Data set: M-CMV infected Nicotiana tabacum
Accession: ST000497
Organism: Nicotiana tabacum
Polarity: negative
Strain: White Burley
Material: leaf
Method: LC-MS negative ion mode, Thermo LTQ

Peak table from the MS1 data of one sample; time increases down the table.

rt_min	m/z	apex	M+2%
4.28	329.2	1.3e4	-
4.29	399.2	5.2e3	-
4.31	967.3	6.1e3	25
4.39	329.4	3.4e5	3
4.39	659.1	1.2e4	-
4.39	351.3	5.8e3	-
4.39	413.1	5.5e3	12
4.41	803.4	1.6e5	14
4.41	825.4	7.4e3	19
4.44	329.3	3.7e4	-
4.44	353.3	2.5e4	3
4.49	456.4	8.7e3	8
4.53	311.2	6.8e3	-
4.54	329.3	7.1e3	-
4.60	309.2	1.2e4	-
4.63	579.3	6.2e3	9
4.66	309.2	2.1e4	-
4.69	157.1	1.5e4	-
4.72	187.1	6.5e3	-
4.72	715.1	2.0e4	15
4.72	714.5	6.3e3	-
4.74	293.1	2.1e5	3
4.74	587.0	1.2e4	16
4.74	377.0	1.1e4	-
4.74	329.2	5.2e3	-
4.76	305.1	5.5e3	-
4.82	145.0	1.6e4	-
4.83	447.3	9.0e3	6
4.83	311.2	7.5e3	-
4.84	759.1	1.4e4	-
4.86	843.6	7.3e3	-
4.88	311.2	1.3e4	-
4.91	309.2	2.6e4	-
4.93	503.4	8.2e3	-
4.93	759.4	5.7e3	-
4.94	277.3	1.0e4	-
4.94	263.2	6.5e3	-
4.96	265.2	7.7e3	-
4.96	437.3	5.7e3	-
4.98	190.2	4.5e5	1
4.98	189.2	8.7e4	-
4.98	188.3	1.0e4	-
4.99	226.2	1.7e4	-
4.99	291.2	8.2e3	-
5.00	171.2	7.2e3	-
5.02	309.3	9.4e3	-
5.02	250.3	5.7e3	-
5.03	505.4	8.6e3	13
5.03	311.3	1.6e4	-
5.03	292.1	7.2e3	-
5.03	697.1	5.2e3	-
5.04	337.2	5.2e4	8
5.04	277.2	1.0e4	-
5.04	428.8	5.4e3	-
5.05	299.0	1.4e4	-
5.05	883.5	8.7e3	-
5.05	223.3	5.4e3	-
5.08	447.3	1.9e4	17
5.08	483.1	6.7e3	-
5.08	267.3	5.4e3	-
5.09	593.1	5.5e3	-
5.10	365.4	6.6e3	26
5.11	269.3	6.9e3	-
5.11	194.1	6.0e3	-
5.12	321.3	9.2e3	-
5.12	293.3	1.5e5	3
5.12	291.3	8.7e4	-
5.13	313.4	9.4e3	-
5.14	277.2	1.4e4	-
5.14	699.2	1.2e4	14
5.15	621.2	6.1e3	12
5.15	619.2	6.0e3	-
5.16	607.1	1.1e4	-
5.17	315.3	2.3e4	-
5.19	293.3	3.8e4	-
5.19	593.2	1.5e4	-
5.19	263.3	7.3e3	-
5.20	321.3	6.6e4	6
5.20	295.4	5.9e4	-
5.20	635.2	4.1e4	9
5.21	413.0	1.6e4	14
5.21	691.5	7.2e3	-
5.22	633.1	2.9e4	-
5.22	776.5	5.4e3	-
5.23	222.4	9.9e3	-
5.23	596.6	5.9e3	-
5.23	319.3	1.4e4	-
5.24	621.2	1.6e5	8
5.24	199.2	5.9e4	-
5.24	699.1	3.0e4	-
5.24	593.1	1.7e4	-
5.24	315.3	1.1e4	-
5.24	551.2	8.2e3	-
5.26	295.4	7.0e4	-
5.27	675.2	6.6e3	-
5.27	677.1	6.0e3	-
5.27	277.3	3.9e4	-
5.27	249.3	3.4e4	-
5.27	385.2	2.2e4	-
5.28	928.7	1.2e4	22
5.28	961.1	5.4e3	-
5.29	265.3	1.3e5	7
5.29	297.3	8.8e4	-
5.29	299.4	2.7e4	-
5.29	593.2	2.7e4	9
5.29	326.9	2.0e4	-
5.29	579.1	1.8e4	-
5.29	359.0	1.7e4	-
5.29	307.4	6.6e3	-
5.30	663.2	2.4e4	13
5.30	901.0	2.2e4	12
5.30	321.3	3.3e4	-
5.30	355.2	6.7e3	-
5.30	674.6	6.5e3	-
5.30	681.2	6.2e3	-
5.30	225.2	5.1e3	-
5.31	635.2	6.4e5	7
5.31	551.2	2.6e4	10
5.31	671.2	8.2e3	-
5.31	657.1	7.4e3	-
5.31	123.1	7.2e3	-
5.31	149.1	7.1e3	-
5.31	698.0	6.9e3	-
5.32	213.2	1.7e6	2
5.32	946.9	1.7e4	27
5.32	915.5	1.3e4	-
5.32	372.6	5.6e3	-
5.33	299.4	4.3e4	-
5.33	293.3	3.4e4	-
5.33	271.3	5.3e3	-
5.33	291.3	5.3e3	-
5.34	263.4	6.1e3	-
5.35	311.4	2.1e5	8
5.35	593.2	6.9e4	-
5.35	372.9	4.4e4	-
5.35	309.4	1.9e4	-
5.35	613.4	1.9e4	29
5.35	621.2	9.2e3	-
5.35	183.2	7.9e3	-
5.35	988.1	6.0e3	-
5.36	577.5	3.3e4	10
5.36	988.9	3.2e4	19
5.36	395.2	7.2e3	-
5.37	677.2	8.0e4	13
5.37	269.4	1.8e4	-
5.37	642.7	1.1e4	-
5.37	676.5	9.4e3	-
5.37	913.4	5.8e4	-
5.37	649.1	1.4e4	-
5.37	641.6	1.4e4	-
5.37	431.3	1.2e4	-
5.37	235.3	1.1e4	-
5.37	421.5	8.8e3	-
5.37	629.3	7.5e3	-
5.37	239.3	7.1e3	-
5.37	518.5	6.2e3	-
5.37	481.5	5.8e3	-
5.38	254.5	2.1e6	2
5.38	253.5	4.8e5	-
5.38	252.4	6.4e4	-
5.38	831.6	4.9e4	-
5.38	509.5	2.9e4	-
5.38	657.5	2.1e4	-
5.38	508.5	1.5e4	-
5.38	353.4	1.3e4	-
5.38	251.5	1.1e4	-
5.38	300.4	5.7e3	-
5.39	505.4	5.6e4	17
5.39	655.6	2.7e4	-
5.39	654.9	1.1e4	-
5.39	227.2	1.5e5	2
5.39	647.5	2.1e4	-
5.39	653.6	1.0e4	-
5.40	277.3	6.2e5	3
5.40	397.4	8.1e3	25
5.40	323.2	5.6e3	-
5.41	635.1	5.1e4	-
5.41	669.6	4.0e4	17
5.41	295.3	1.7e4	-
5.41	334.5	8.1e3	-
5.41	609.3	5.7e3	-
5.41	325.4	2.9e5	8
5.41	656.6	1.5e4	-
5.41	820.7	1.3e4	-
5.41	912.9	7.1e3	-
5.41	409.1	6.6e3	-
5.42	386.9	4.4e4	9
5.42	293.3	2.7e4	-
5.42	221.3	1.1e4	-
5.43	663.3	1.7e4	10
5.43	681.6	1.2e4	-
5.43	579.5	7.8e3	-
5.43	379.5	6.9e3	-
5.43	909.7	6.2e3	-
5.43	707.6	6.2e3	-
5.44	301.4	6.2e4	-
5.44	683.6	9.2e3	-
5.44	673.1	6.7e3	-
5.44	738.8	5.5e3	-
5.44	253.3	1.5e5	-
5.44	819.7	2.8e4	-
5.44	695.7	1.7e4	-
5.44	321.4	1.7e4	-
5.44	595.5	1.5e4	-
5.44	244.3	8.9e3	-
5.44	520.4	5.1e3	-
5.45	271.4	3.4e4	-
5.45	433.4	3.1e4	8
5.45	653.7	1.4e4	-
5.45	270.7	1.4e4	-
5.45	269.4	1.3e4	-
5.45	697.6	8.4e3	-
5.45	262.4	5.3e3	-
5.46	775.3	5.3e4	-
5.46	485.3	4.7e4	7
5.46	507.5	4.5e4	-
5.46	297.4	1.4e4	-
5.46	157.2	1.2e4	-
5.46	909.3	8.8e3	-
5.46	709.7	5.8e3	-
5.46	270.4	5.7e3	-
5.47	481.4	9.9e4	-
5.47	241.4	6.7e4	-
5.47	242.4	2.0e4	-
5.47	821.7	6.0e3	-
5.47	753.4	5.7e3	-
5.47	954.3	5.3e3	-
5.47	935.4	2.5e5	-
5.47	186.1	2.6e4	-
5.47	981.3	5.6e3	-
5.48	279.4	4.5e5	3
5.48	339.3	1.2e5	8
5.48	776.4	2.4e4	-
5.48	401.1	2.0e4	-
5.48	394.4	1.2e4	-
5.48	910.4	6.4e3	-
5.48	670.8	5.7e3	-
5.48	611.3	5.4e3	-
5.48	649.5	5.1e3	-
5.49	483.4	4.1e4	-
5.49	555.5	2.5e4	-
5.49	613.5	1.1e4	-
5.49	367.5	1.0e4	-
5.49	337.4	7.7e3	-
5.49	648.9	6.8e3	-
5.49	253.3	7.0e4	-
5.49	495.5	6.6e3	-
5.50	953.3	8.0e3	-
5.50	291.4	6.7e3	-
5.50	471.5	5.7e3	-
5.51	675.4	1.8e5	8
5.51	571.5	1.9e4	-
5.51	652.8	1.2e4	-
5.51	765.7	6.5e3	-
5.51	750.7	5.7e3	-
5.52	267.4	2.5e4	-
5.52	683.6	8.1e3	-
5.52	684.9	7.0e3	-
5.52	695.4	5.7e3	-
5.52	483.4	8.9e4	-
5.52	489.4	3.4e4	-
5.52	205.3	3.3e4	-
5.52	359.5	1.1e4	-
5.52	487.4	9.8e3	-
5.52	409.4	9.3e3	-
5.52	902.5	6.2e3	-
5.52	461.5	5.9e3	24
5.52	106.9	5.6e3	-
5.52	371.3	5.4e3	-
5.53	331.4	2.5e5	-
5.53	712.6	9.5e4	14
5.53	286.6	7.7e4	-
5.53	285.6	3.1e4	-
5.53	381.4	1.2e4	-
5.53	373.4	9.9e3	-
5.53	748.6	9.0e3	-
5.53	321.4	8.0e3	-
5.53	957.4	7.0e3	-
5.53	611.2	6.7e3	-
5.53	747.7	6.0e3	-
5.54	305.3	5.8e5	3
5.54	840.7	3.5e4	14
5.54	685.6	2.0e4	-
5.54	903.5	6.2e3	-
5.54	396.4	1.7e4	9
5.54	697.5	1.6e4	-
5.54	348.5	8.7e3	-
5.55	255.3	2.1e6	2
5.55	473.5	4.2e5	6
5.55	675.4	2.7e5	10
5.55	534.8	4.9e4	5
5.55	712.0	1.6e4	-
5.55	741.6	9.1e3	-
5.55	534.1	8.5e3	-
5.55	301.2	8.3e3	-
5.55	587.3	7.9e3	-
5.55	601.3	7.0e3	-
5.55	701.4	5.5e3	-
5.56	839.7	6.7e4	-
5.56	509.4	1.9e4	-
5.56	511.3	1.1e4	-
5.56	804.5	5.5e3	-
5.56	759.1	5.1e3	-
5.56	487.3	1.3e4	-
5.57	495.5	7.6e3	-
5.57	792.7	6.8e3	-
5.58	423.5	5.8e3	-
5.58	627.4	5.4e3	-
5.59	281.4	7.2e5	-
5.59	564.3	5.4e3	-
5.59	627.1	5.2e3	-
5.59	513.3	1.1e5	7
5.59	485.5	1.7e4	-
5.59	791.7	1.5e4	-
5.59	562.9	7.9e3	-
5.59	106.6	7.7e3	-
5.59	489.5	7.5e3	-
5.59	745.7	7.5e3	-
5.60	829.8	1.2e4	-
5.60	743.6	9.5e3	-
5.61	269.3	6.6e4	4
5.61	592.3	8.3e3	-
5.61	578.1	5.6e3	-
5.62	302.7	9.7e3	-
5.62	681.8	8.1e3	-
5.62	742.4	6.7e3	-
5.62	499.5	3.5e4	8
5.62	677.4	3.5e4	14
5.62	347.5	3.1e4	-
5.62	954.5	9.1e3	-
5.62	299.4	6.5e3	-
5.62	471.5	5.6e3	-
5.63	727.6	7.8e3	-
5.64	476.6	1.5e4	-
5.64	922.4	1.2e4	-
5.64	339.5	9.2e3	-
5.64	740.8	7.5e3	-
5.65	513.3	1.2e5	-
5.65	349.1	6.9e4	5
5.65	485.5	2.4e4	11
5.65	333.5	1.9e4	-
5.65	645.8	1.8e4	-
5.65	307.5	7.1e3	-
5.65	731.8	5.7e3	-
5.65	830.4	5.6e3	-
5.65	406.6	5.3e3	-
5.65	381.3	8.3e3	-
5.65	779.6	6.8e3	-
5.65	295.5	6.1e3	-
5.66	936.9	1.1e5	-
5.66	219.2	9.1e4	2
5.67	336.5	9.4e4	-
5.67	412.0	3.4e4	-
5.67	380.0	1.6e4	-
5.67	398.1	1.3e4	-
5.67	953.6	1.2e4	-
5.67	411.0	5.1e3	-
5.67	937.6	7.2e5	-
5.67	677.4	2.5e4	-
5.67	952.8	9.6e3	-
5.68	923.6	1.3e5	-
5.68	499.6	4.8e4	-
5.69	723.5	9.9e3	-
5.69	594.2	8.6e3	14
5.69	511.7	5.7e3	-
5.69	580.4	5.6e3	-
5.70	413.1	6.3e3	-
5.70	951.6	5.7e3	-
5.70	773.4	6.9e5	13
5.70	819.4	7.1e3	-
5.71	816.8	1.2e4	-
5.71	821.6	9.5e3	-
5.72	525.6	9.9e3	29
5.72	856.8	7.1e3	-
5.72	637.7	3.2e4	10
5.72	664.6	9.8e3	-
5.72	635.9	6.9e3	-
5.73	318.7	1.1e6	2
5.73	317.7	3.3e5	-
5.73	316.8	4.9e4	-
5.73	636.9	2.0e4	-
5.73	955.9	9.0e3	-
5.73	855.7	7.9e3	-
5.74	711.1	7.1e4	-
5.74	697.1	1.8e4	-
5.74	669.6	1.7e4	-
5.74	447.6	1.6e4	-
5.74	515.4	1.2e4	-
5.74	653.6	1.0e4	-
5.74	722.8	8.1e3	-
5.74	387.5	6.7e3	-
5.74	817.7	6.2e3	-
5.74	710.5	6.1e3	-
5.74	763.7	5.8e3	-
5.75	599.4	4.2e4	9
5.75	856.1	8.0e3	-
5.75	452.4	6.5e3	-
5.76	594.2	1.6e4	-
5.76	729.3	8.6e3	-
5.76	329.2	8.4e3	-
